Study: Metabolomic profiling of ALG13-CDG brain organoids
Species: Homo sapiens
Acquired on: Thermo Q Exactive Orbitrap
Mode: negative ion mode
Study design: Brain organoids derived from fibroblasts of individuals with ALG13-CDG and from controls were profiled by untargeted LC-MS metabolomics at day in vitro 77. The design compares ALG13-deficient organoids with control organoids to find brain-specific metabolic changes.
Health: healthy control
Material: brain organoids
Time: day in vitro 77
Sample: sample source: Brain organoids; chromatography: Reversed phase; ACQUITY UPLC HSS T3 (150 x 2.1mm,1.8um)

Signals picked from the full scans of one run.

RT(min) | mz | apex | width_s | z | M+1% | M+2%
1.73 | 116.921 | 1.8e6 | 6 | 1 | 7 | -
1.73 | 99.926 | 1.2e6 | 9 | - | - | -
1.73 | 113.926 | 7.6e5 | 8 | - | - | -
1.73 | 237.101 | 6.1e5 | 13 | - | - | -
1.73 | 174.934 | 5.9e5 | 13 | - | - | -
1.73 | 117.919 | 4.3e5 | 7 | - | - | -
1.74 | 159.939 | 9.2e5 | 9 | - | - | -
1.74 | 131.944 | 6.7e5 | 8 | - | - | -
1.74 | 121.031 | 4.8e5 | 9 | - | - | -
1.75 | 115.921 | 1.4e7 | 5 | - | - | -
1.76 | 221.958 | 5.6e5 | 4 | - | - | -
1.77 | 141.017 | 8.5e6 | 2 | - | - | -
1.79 | 234.976 | 1.2e7 | 7 | - | - | -
1.79 | 99.009 | 4.8e5 | 98 | - | - | -
1.80 | 115.921 | 7.7e6 | 6 | - | - | -
1.80 | 121.030 | 3.0e6 | 24 | - | - | -
1.80 | 198.075 | 9.5e5 | 14 | - | - | -
1.84 | 116.929 | 6.7e6 | 4 | - | - | -
1.84 | 235.978 | 1.2e6 | 20 | - | - | -
1.85 | 141.017 | 1.1e7 | 16 | - | - | -
1.85 | 293.031 | 1.5e6 | 15 | 1 | 10 | -
1.85 | 292.033 | 6.1e5 | 15 | 1 | 8 | 45
1.86 | 119.035 | 4.2e6 | 9 | - | - | -
1.90 | 263.994 | 7.4e5 | 41 | - | - | -
1.94 | 116.929 | 6.0e6 | 4 | - | - | -
1.95 | 232.975 | 2.0e6 | 86 | - | - | -
1.95 | 236.976 | 1.8e6 | 128 | - | - | -
1.97 | 249.978 | 3.7e6 | 11 | 1 | 2 | -
1.98 | 236.971 | 8.1e6 | 16 | - | - | -
1.98 | 291.988 | 2.0e6 | 87 | - | - | -
1.98 | 221.958 | 2.0e6 | 14 | - | - | -
1.98 | 411.935 | 7.1e5 | 43 | 1 | 8 | 41
1.98 | 370.922 | 5.7e5 | 46 | 1 | 9 | -
1.98 | 412.933 | 5.0e5 | 55 | - | - | -
2.02 | 249.978 | 3.9e6 | 83 | - | - | -
2.02 | 148.044 | 2.7e6 | 6 | 1 | 6 | -
2.04 | 141.017 | 8.6e6 | 2 | - | - | -
2.04 | 119.035 | 3.6e6 | 5 | - | - | -
2.07 | 369.925 | 4.9e5 | 50 | - | - | -
2.09 | 141.017 | 9.4e6 | 4 | - | - | -
2.09 | 236.971 | 8.0e6 | 127 | - | - | -
2.09 | 140.012 | 3.7e6 | 14 | - | - | -
2.09 | 115.921 | 2.9e6 | 6 | - | - | -
2.09 | 196.073 | 9.8e5 | 17 | 1 | 8 | -
2.16 | 140.012 | 4.2e6 | 4 | - | - | -
2.19 | 141.017 | 1.0e7 | 17 | - | - | -
2.19 | 116.929 | 7.1e6 | 20 | - | - | -
2.19 | 148.044 | 4.0e6 | 18 | - | - | -
2.19 | 115.921 | 3.1e6 | 11 | - | - | -
2.19 | 158.939 | 2.4e6 | 14 | - | - | -
2.19 | 156.013 | 2.4e6 | 24 | - | - | -
2.19 | 221.958 | 2.2e6 | 17 | - | - | -
2.19 | 207.968 | 1.3e6 | 88 | - | - | -
2.19 | 211.929 | 4.1e5 | 49 | - | - | -
2.22 | 235.979 | 5.8e5 | 2 | - | - | -
2.22 | 325.003 | 4.6e5 | 21 | - | - | -
2.27 | 235.978 | 9.7e5 | 19 | - | - | -
2.31 | 140.012 | 4.1e6 | 3 | - | - | -
2.32 | 116.929 | 6.2e6 | 5 | - | - | -
2.33 | 119.035 | 4.2e6 | 18 | - | - | -
2.33 | 115.921 | 3.2e6 | 4 | - | - | -
2.36 | 180.067 | 5.8e6 | 5 | - | - | -
2.36 | 235.978 | 9.2e5 | 14 | - | - | -
2.37 | 221.958 | 2.2e6 | 67 | - | - | -
2.38 | 141.017 | 1.0e7 | 17 | - | - | -
2.48 | 130.087 | 4.1e6 | 2 | - | - | -
2.54 | 140.012 | 5.0e6 | 12 | - | - | -
2.54 | 156.013 | 2.5e6 | 26 | - | - | -
2.54 | 357.026 | 4.1e5 | 36 | - | - | -
2.63 | 119.035 | 3.8e6 | 5 | - | - | -
2.74 | 141.017 | 8.2e6 | 5 | - | - | -
2.74 | 119.035 | 4.0e6 | 6 | - | - | -
2.75 | 235.978 | 9.9e5 | 54 | - | - | -
2.76 | 293.031 | 4.3e5 | 33 | - | - | -
2.84 | 306.049 | 1.1e6 | 30 | - | - | -
2.85 | 180.067 | 1.1e7 | 34 | 1 | 10 | -
2.85 | 141.017 | 8.3e6 | 5 | - | - | -
2.85 | 119.035 | 4.1e6 | 4 | - | - | -
2.85 | 121.030 | 2.4e6 | 65 | - | - | -
2.85 | 307.047 | 2.0e6 | 33 | - | - | -
2.85 | 212.090 | 1.5e6 | 30 | 1 | 8 | -
2.86 | 116.929 | 6.9e6 | 20 | - | - | -
2.86 | 140.012 | 6.9e6 | 4 | - | - | -
2.86 | 156.013 | 2.2e6 | 40 | - | - | -
2.88 | 141.017 | 8.7e6 | 8 | - | - | -
2.88 | 116.929 | 7.0e6 | 2 | - | - | -
2.92 | 166.051 | 8.3e5 | 40 | - | - | -
2.93 | 119.035 | 3.9e6 | 6 | - | - | -
2.98 | 116.929 | 6.9e6 | 4 | - | - | -
3.13 | 242.080 | 4.2e6 | 74 | 1 | 7 | 1
3.13 | 228.064 | 4.4e5 | 73 | - | - | -
3.14 | 168.043 | 1.7e6 | 71 | 1 | 4 | -
3.22 | 119.035 | 3.6e6 | 17 | - | - | -
3.35 | 141.017 | 9.7e6 | 29 | - | - | -
3.35 | 116.929 | 7.3e6 | 22 | - | - | -
3.35 | 119.035 | 3.8e6 | 2 | - | - | -
3.39 | 119.035 | 3.7e6 | 8 | - | - | -
3.39 | 155.002 | 2.2e6 | 101 | - | - | -
3.44 | 153.033 | 4.6e5 | 13 | - | - | -
3.45 | 116.929 | 6.9e6 | 3 | - | - | -
